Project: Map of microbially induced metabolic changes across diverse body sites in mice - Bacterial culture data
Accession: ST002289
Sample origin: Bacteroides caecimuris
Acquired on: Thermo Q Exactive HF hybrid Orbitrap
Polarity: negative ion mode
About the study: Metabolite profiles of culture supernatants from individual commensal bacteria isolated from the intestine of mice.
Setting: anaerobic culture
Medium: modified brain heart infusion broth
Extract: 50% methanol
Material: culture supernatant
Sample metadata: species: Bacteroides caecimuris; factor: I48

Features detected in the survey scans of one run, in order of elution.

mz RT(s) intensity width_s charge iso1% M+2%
314.113 253 3.6e4 6 - - -
249.807 253 3.5e4 7 - - -
141.066 253 3.2e4 6 - - -
412.171 253 3.1e4 8 1 27 -
253.043 253 2.6e4 8 - - -
176.874 253 2.5e4 16 - - -
206.048 253 2.4e4 6 - - -
201.926 253 1.7e4 10 - - -
158.900 254 7.8e4 11 - - -
365.118 254 4.1e4 6 - - -
197.066 254 3.5e4 10 - - -
155.906 254 3.1e4 12 - - -
351.092 254 1.8e4 8 - - -
121.913 254 1.8e4 12 - - -
274.857 254 1.6e4 6 - - -
115.026 254 1.6e4 11 - - -
239.827 254 1.5e4 7 - - -
251.851 254 1.5e4 9 - - -
266.826 254 1.2e5 4 - - -
206.854 254 4.3e4 6 - - -
208.060 254 4.1e4 7 1 12 -
182.873 254 3.4e4 14 - - -
183.847 254 3.2e4 8 - - -
214.934 254 3.2e4 12 - - -
229.860 254 3.0e4 5 - - -
203.905 254 2.9e4 9 - - -
160.841 254 2.6e4 41 - - -
262.833 254 2.4e4 6 - - -
343.081 254 2.3e4 8 - - -
313.868 254 2.1e4 5 - - -
201.051 254 1.8e4 7 - - -
285.839 254 1.8e4 3 - - -
291.097 254 1.8e4 6 - - -
259.900 254 1.6e4 6 - - -
268.821 254 1.5e4 4 - - -
208.851 254 1.5e4 6 - - -
200.880 254 1.4e4 8 - - -
399.169 254 1.3e4 5 - - -
222.810 255 5.7e4 9 - - -
388.186 255 5.2e4 8 1 23 -
151.060 255 4.8e4 10 - - -
287.087 255 4.6e4 6 1 11 -
290.862 255 2.9e4 9 - - -
425.202 255 2.4e4 9 1 24 -
245.817 255 2.3e4 5 - - -
213.123 255 2.3e4 9 - - -
185.844 255 2.0e4 7 - - -
301.103 255 1.9e4 6 - - -
258.923 255 1.7e4 12 - - -
148.062 256 5.6e4 6 - - -
131.034 256 2.8e4 58 - - -
236.894 256 1.6e4 12 - - -
216.821 256 1.3e4 8 - - -
88.040 256 6.9e4 6 - - -
131.046 256 3.4e4 6 - - -
113.024 257 1.0e5 17 - - -
143.034 257 7.4e4 17 - - -
114.934 257 3.6e4 112 - - -
267.856 257 2.8e4 10 - - -
376.163 257 2.3e4 10 - - -
139.039 257 1.9e4 4 - - -
310.139 257 1.8e4 8 - - -
180.059 258 4.4e4 17 - - -
168.989 258 3.6e4 4 - - -
212.978 258 2.4e4 4 - - -
202.071 259 2.3e4 6 - - -
59.013 259 2.3e4 12 - - -
382.099 259 5.8e4 6 1 18 -
89.040 259 4.8e4 14 - - -
198.087 259 4.6e4 7 - - -
333.998 259 3.6e4 19 - - -
461.107 259 2.8e4 6 1 23 -
124.001 259 1.9e4 14 - - -
278.980 259 1.7e4 17 - - -
269.853 259 1.6e4 13 - - -
278.827 259 1.4e4 13 - - -
452.152 259 1.3e4 5 - - -
245.077 259 1.3e4 8 - - -
214.071 260 3.2e4 6 - - -
173.962 260 3.0e4 27 - - -
421.031 260 2.2e4 5 - - -
283.128 260 1.6e4 6 - - -
265.074 260 1.4e4 14 - - -
313.091 261 4.2e4 7 - - -
185.949 261 3.8e4 15 - - -
170.045 261 3.3e4 29 - - -
366.013 261 2.1e4 6 - - -
329.084 261 2.0e4 6 - - -
172.946 261 1.8e4 39 - - -
237.039 261 1.8e4 5 - - -
146.045 262 5.4e4 11 - - -
425.239 262 5.3e4 8 1 22 -
496.178 262 4.1e4 6 - - -
259.129 262 2.7e4 9 - - -
336.080 262 2.4e4 6 - - -
157.871 263 5.6e4 3 - - -
300.098 263 5.6e4 6 - - -
297.069 263 5.4e4 6 1 11 -
89.040 263 4.2e4 20 - - -
372.158 263 2.9e4 6 - - -
409.144 263 2.6e4 7 1 20 -
459.171 263 2.5e4 5 - - -
265.058 263 2.0e4 6 - - -
341.095 263 1.9e4 6 - - -
287.040 263 1.3e4 4 - - -
249.807 263 4.8e4 12 - - -
298.128 263 3.5e4 5 1 21 -
283.067 263 3.0e4 6 - - -
329.006 263 2.3e4 6 - - -
121.971 263 1.4e4 9 - - -
200.055 263 1.3e4 6 - - -
160.061 264 1.1e5 8 - - -
262.038 264 6.7e4 6 - - -
89.008 264 4.4e4 6 - - -
303.064 264 2.0e4 6 - - -
459.128 265 5.3e4 4 1 17 -
422.122 265 4.8e4 4 - - -
299.030 265 4.4e4 6 - - -
277.072 265 2.9e4 9 - - -
274.955 265 1.9e4 6 - - -
421.207 265 1.6e4 19 - - -
354.870 266 6.4e4 6 - - -
372.095 266 6.0e4 6 1 12 -
277.049 266 5.7e4 6 - - -
407.055 266 5.0e4 3 - - -
304.046 266 4.9e4 6 - - -
346.976 266 4.6e4 6 - - -
168.989 266 2.9e4 7 - - -
477.138 266 2.8e4 5 - - -
214.015 266 2.7e4 5 - - -
249.991 266 2.7e4 5 - - -
212.978 266 2.6e4 6 - - -
286.955 266 2.3e4 5 - - -
281.928 266 2.0e4 5 - - -
387.068 266 2.0e4 3 - - -
374.170 266 1.9e4 6 - - -
356.868 266 1.9e4 6 - - -
436.101 266 1.8e4 3 - - -
330.968 266 1.6e4 6 - - -
277.010 266 1.5e4 5 - - -
320.891 266 1.5e4 6 - - -
290.050 266 1.5e4 4 - - -
332.960 266 1.4e4 6 - - -
158.045 266 1.1e5 6 - - -
352.873 266 6.4e4 6 - - -
193.032 266 3.7e4 5 - - -
162.982 266 2.6e4 4 - - -
275.994 266 1.4e4 4 - - -
193.030 266 1.4e4 6 - - -
255.028 266 1.3e4 6 - - -
519.211 267 5.6e4 4 1 21 -
157.870 267 4.3e4 8 - - -
226.082 267 1.9e4 7 - - -
264.053 267 1.9e4 6 - - -
190.071 267 1.5e4 8 - - -
434.158 268 6.1e4 4 1 17 -
362.147 268 5.6e4 5 1 14 28
411.187 268 3.9e4 5 1 22 -
389.166 268 2.4e4 4 - - -
182.990 268 2.1e4 5 - - -
89.008 268 3.6e4 5 - - -
249.054 268 1.8e4 5 - - -
568.296 268 1.6e4 4 - - -
359.144 268 1.4e4 6 - - -
144.030 270 7.1e4 5 - - -
409.244 270 1.1e5 9 1 21 -
185.949 270 4.6e4 4 - - -
199.108 270 3.3e4 8 - - -
322.103 270 2.4e4 7 - - -
159.869 270 2.3e4 16 - - -
361.114 270 1.3e4 7 - - -
157.872 271 8.7e4 9 - - -
437.238 271 1.8e4 14 1 26 -
102.948 272 5.2e4 28 - - -
89.008 272 4.1e4 5 - - -
102.956 272 2.9e4 26 - - -
238.128 272 2.9e4 16 - - -
374.129 272 2.5e4 30 - - -
443.190 272 1.7e4 8 - - -
214.082 273 1.1e5 8 1 7 -
84.990 273 7.0e4 23 - - -
244.849 273 4.2e4 12 - - -
246.846 273 3.3e4 11 - - -
267.856 273 2.4e4 7 - - -
182.990 273 1.8e4 5 - - -
269.853 273 1.5e4 5 - - -
243.819 273 1.4e4 6 - - -
136.862 273 1.4e4 9 - - -
128.959 273 6.0e4 31 - - -
157.036 273 3.5e4 5 - - -
416.166 273 2.0e4 4 - - -
332.099 273 1.6e4 28 - - -
180.899 273 1.4e4 25 - - -
201.957 274 1.1e5 25 - - -
185.949 274 5.0e4 7 - - -
339.198 274 3.9e4 8 1 19 -
89.008 274 3.0e4 2 - - -
188.932 274 2.1e4 27 - - -
157.967 274 1.6e4 31 - - -
430.028 274 1.4e4 21 - - -
284.957 274 1.3e4 22 - - -
144.943 274 1.3e4 32 - - -
173.056 275 8.9e4 6 - - -
113.035 275 5.2e4 6 - - -
89.040 275 3.5e4 9 - - -
145.931 275 2.8e4 25 - - -
143.046 275 1.7e4 7 - - -
325.183 276 7.0e4 9 1 15 -
202.035 276 5.7e4 6 - - -
115.020 276 2.7e4 89 - - -
325.079 276 2.2e4 4 - - -
261.087 276 2.2e4 5 - - -
245.946 276 1.4e4 23 - - -
336.040 276 1.4e4 4 - - -
160.061 276 1.0e5 9 - - -
341.043 276 7.2e4 4 1 10 10
326.095 276 6.4e4 4 1 12 -
348.116 276 5.9e4 5 1 15 -
401.959 276 4.7e4 4 - - -
403.956 276 4.5e4 4 - - -
331.149 276 4.3e4 5 1 18 13
353.131 276 4.3e4 5 - - -
242.115 276 4.2e4 4 - - -
387.048 276 3.8e4 5 - - -
197.129 276 3.8e4 4 - - -
421.181 276 3.7e4 5 1 22 -
505.226 276 3.3e4 4 1 22 -
299.077 276 3.0e4 4 - - -
151.060 276 2.7e4 11 - - -
526.224 276 2.5e4 4 1 22 -
396.061 276 2.4e4 4 - - -
434.158 276 2.1e4 5 - - -
263.100 276 2.1e4 4 - - -
369.030 276 1.7e4 4 - - -
382.046 276 1.6e4 4 - - -
300.101 276 1.6e4 4 - - -
198.807 276 1.5e4 15 - - -
405.953 276 1.3e4 4 - - -
328.186 277 7.7e4 5 1 16 -
311.167 277 5.5e4 11 - - -
255.821 277 3.1e4 9 - - -
146.923 277 2.0e4 16 - - -
108.935 277 1.9e4 63 - - -
110.957 278 7.8e4 7 - - -
257.818 278 2.7e4 9 - - -
101.980 278 2.7e4 9 - - -
174.001 278 2.4e4 8 - - -
129.975 278 2.1e4 6 - - -
207.918 278 2.0e4 7 - - -
193.815 278 3.9e4 12 - - -
128.061 279 8.0e4 3 - - -
387.139 279 2.1e4 6 - - -
136.862 279 1.7e4 7 - - -
175.024 279 1.3e4 5 - - -
388.186 280 4.3e4 4 - - -
392.142 280 3.3e4 4 - - -
262.038 280 2.9e4 6 - - -
182.093 280 2.2e4 7 - - -
285.144 280 2.0e4 6 - - -
277.139 280 1.9e4 10 - - -
414.140 280 1.6e4 11 - - -
324.155 280 1.4e4 19 - - -
297.151 280 1.4e4 10 - - -
215.103 280 1.3e4 4 - - -
185.092 280 1.3e4 8 - - -
129.032 280 1.1e5 2 - - -
245.059 280 4.9e4 4 - - -
186.045 280 4.0e4 13 - - -
128.022 280 3.5e4 5 - - -
242.012 280 3.4e4 5 - - -
252.086 280 2.8e4 4 - - -
129.019 280 2.6e4 6 - - -
501.200 280 2.6e4 4 - - -
374.101 280 1.5e4 3 - - -
517.228 280 1.4e4 2 - - -
229.915 280 1.3e4 58 - - -
406.127 281 5.9e4 2 1 32 -
128.024 281 4.8e4 5 - - -
266.983 281 2.8e4 9 - - -
121.029 281 2.8e4 15 - - -
127.648 281 2.5e4 11 - - -
128.423 281 2.2e4 4 - - -
382.046 282 5.8e4 5 - - -
699.375 282 4.9e4 4 1 43 -
294.129 282 2.5e4 10 - - -
189.040 282 2.5e4 5 - - -
459.244 282 2.5e4 4 - - -
321.172 282 2.4e4 7 - - -
600.268 282 2.2e4 2 - - -
328.983 282 2.1e4 7 - - -
318.998 282 1.9e4 8 - - -
286.880 282 1.5e4 17 - - -
139.006 282 1.5e4 5 - - -
243.930 282 1.5e4 9 - - -
63.992 282 1.4e4 13 - - -
225.965 282 1.4e4 5 - - -
268.962 282 1.2e5 11 1 8 -
165.018 282 1.1e5 8 1 11 -
263.079 282 8.4e4 5 - - -
360.176 282 6.4e4 9 1 17 -
100.040 282 6.3e4 5 - - -
477.194 282 5.9e4 3 - - -
512.208 282 4.0e4 5 1 25 -
295.090 282 3.9e4 7 - - -
394.100 282 3.9e4 5 - - -
287.123 282 3.2e4 6 - - -
246.933 282 3.0e4 9 - - -
174.040 282 2.2e4 11 - - -
407.165 282 2.0e4 5 - - -
127.656 282 1.9e4 6 - - -
128.415 282 1.8e4 7 - - -
538.135 282 1.6e4 2 - - -
124.954 282 1.6e4 14 - - -
322.025 282 1.3e4 3 - - -
317.134 282 1.3e4 5 - - -
157.930 282 1.3e4 12 - - -
610.156 282 1.3e4 3 - - -
213.051 283 1.2e5 11 1 11 -
183.113 283 1.1e5 4 - - -
318.736 283 7.8e4 14 - - -
355.014 283 6.4e4 5 - - -
228.100 283 5.7e4 5 - - -
228.959 283 4.9e4 10 - - -
539.106 283 4.6e4 4 - - -
245.061 283 4.3e4 9 - - -
277.072 283 4.2e4 10 - - -
420.143 283 3.8e4 5 - - -
395.130 283 3.4e4 9 - - -
334.100 283 2.9e4 7 - - -
456.069 283 2.8e4 5 - - -
265.076 283 2.4e4 5 - - -
357.142 283 2.2e4 6 - - -
511.087 283 2.1e4 6 - - -
329.041 283 2.0e4 4 - - -
307.059 283 1.8e4 4 - - -
188.941 283 1.7e4 10 - - -
227.936 283 1.7e4 7 - - -
210.957 283 1.7e4 9 - - -
225.965 283 1.6e4 5 - - -
328.054 283 1.5e4 4 - - -
554.129 283 1.5e4 4 - - -
124.991 283 1.5e4 9 - - -
269.939 283 1.4e4 8 - - -
295.032 283 1.2e5 10 1 11 -
327.027 283 1.2e5 7 1 10 -
440.038 283 1.1e5 9 1 18 18
213.123 283 8.3e4 13 - - -
232.931 283 6.8e4 10 1 20 -
293.141 283 5.8e4 4 - - -
472.268 283 4.8e4 7 - - -
310.996 283 4.3e4 10 - - -
85.999 283 4.2e4 11 - - -
430.082 283 3.7e4 10 - - -
309.101 283 3.5e4 12 - - -
317.116 283 3.3e4 4 - - -
600.307 283 3.1e4 6 1 45 -
201.039 283 3.0e4 4 - - -
96.960 283 2.5e4 12 - - -
269.962 283 1.8e4 10 - - -
415.136 283 1.7e4 11 - - -
412.020 283 1.7e4 8 - - -
166.008 283 1.7e4 10 - - -
153.868 283 1.7e4 27 - - -
88.988 283 1.5e4 18 - - -
359.001 283 1.5e4 10 - - -
368.030 283 1.5e4 5 - - -
218.066 283 1.4e4 14 - - -
345.126 283 1.3e4 6 - - -
265.110 284 3.0e4 3 - - -
249.054 284 2.7e4 5 - - -
246.087 284 2.3e4 5 - - -
375.129 284 2.2e4 4 - - -
505.192 284 1.8e4 2 - - -
443.176 284 1.5e4 4 - - -
258.074 284 1.5e4 7 - - -
156.029 284 1.5e4 11 - - -
128.415 284 1.2e4 6 - - -
128.025 285 5.3e4 3 - - -
406.124 285 5.2e4 5 - - -
128.065 285 5.1e4 3 - - -
134.017 285 3.4e4 3 - - -
189.057 285 3.2e4 11 - - -
229.936 285 2.6e4 10 - - -
267.952 285 2.3e4 14 - - -
244.045 285 1.9e4 10 - - -
357.001 285 1.1e5 10 1 13 -
128.046 285 5.5e4 2 - - -
191.030 285 4.4e4 10 - - -
211.996 285 4.4e4 19 - - -
260.113 285 3.0e4 9 - - -
411.223 285 2.2e4 13 - - -
606.319 285 2.1e4 3 - - -
340.077 285 1.4e4 4 - - -
261.958 286 6.0e4 5 - - -
374.170 286 5.6e4 4 1 23 -
373.991 286 3.4e4 11 - - -
312.996 286 3.1e4 9 - - -
228.986 286 3.0e4 14 - - -
503.212 286 2.7e4 4 - - -
224.078 286 2.6e4 5 - - -
